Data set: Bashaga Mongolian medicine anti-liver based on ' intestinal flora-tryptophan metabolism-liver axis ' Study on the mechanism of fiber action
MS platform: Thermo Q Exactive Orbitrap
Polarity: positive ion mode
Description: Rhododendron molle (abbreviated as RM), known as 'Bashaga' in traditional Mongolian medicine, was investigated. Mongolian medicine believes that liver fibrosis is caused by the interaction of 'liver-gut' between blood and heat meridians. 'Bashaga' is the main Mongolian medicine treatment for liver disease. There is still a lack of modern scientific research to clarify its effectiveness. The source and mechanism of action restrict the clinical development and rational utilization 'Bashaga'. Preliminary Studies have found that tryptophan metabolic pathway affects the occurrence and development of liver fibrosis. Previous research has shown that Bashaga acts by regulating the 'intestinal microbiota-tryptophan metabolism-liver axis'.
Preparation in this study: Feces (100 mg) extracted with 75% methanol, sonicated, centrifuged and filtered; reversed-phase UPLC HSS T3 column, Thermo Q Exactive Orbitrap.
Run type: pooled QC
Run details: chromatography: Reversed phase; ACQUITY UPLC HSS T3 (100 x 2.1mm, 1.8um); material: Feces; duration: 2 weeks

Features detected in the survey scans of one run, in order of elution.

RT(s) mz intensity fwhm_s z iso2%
355 370.2955 4.3e5 9 - -
355 427.3213 4.1e5 11 - -
355 192.0656 3.6e5 11 - -
355 282.2793 3.1e5 11 - -
355 573.3176 3.1e5 13 - -
355 205.1588 2.3e5 17 - -
355 201.1639 2.2e5 9 - -
355 381.3149 2.1e5 11 - -
355 305.2472 1.6e5 26 - -
358 409.3428 1.9e6 9 1 -
358 358.2951 9.0e5 6 1 -
358 245.1900 2.3e5 13 - -
360 453.1674 2.0e6 6 - -
360 323.2217 1.9e6 9 - -
360 299.2581 1.9e6 9 - -
360 281.1384 1.7e6 9 - -
360 135.0806 1.5e6 11 1 -
360 502.2801 6.7e5 9 - -
360 397.2010 6.4e5 6 - -
360 295.1178 5.7e5 6 - -
360 533.2931 5.0e5 11 - -
360 162.0551 5.0e5 15 - -
360 208.0606 3.2e5 13 - -
360 311.2215 2.8e5 26 - -
362 446.2538 1.6e6 9 1 -
362 295.2268 1.3e6 24 1 -
362 346.3315 9.7e5 6 - -
362 518.3243 6.6e5 11 - -
362 353.2687 3.4e5 9 - -
362 323.2580 3.3e5 11 - -
362 347.2217 3.2e5 9 - -
362 133.0649 2.2e5 9 - -
362 499.3398 1.7e5 33 - -
364 330.3366 1.9e6 9 - -
364 389.2686 1.3e6 11 1 -
364 469.3314 4.2e5 9 1 -
364 473.3627 4.1e5 11 - -
364 584.4311 3.7e5 9 - -
364 452.4209 3.3e5 11 1 -
364 144.0657 2.9e5 13 - -
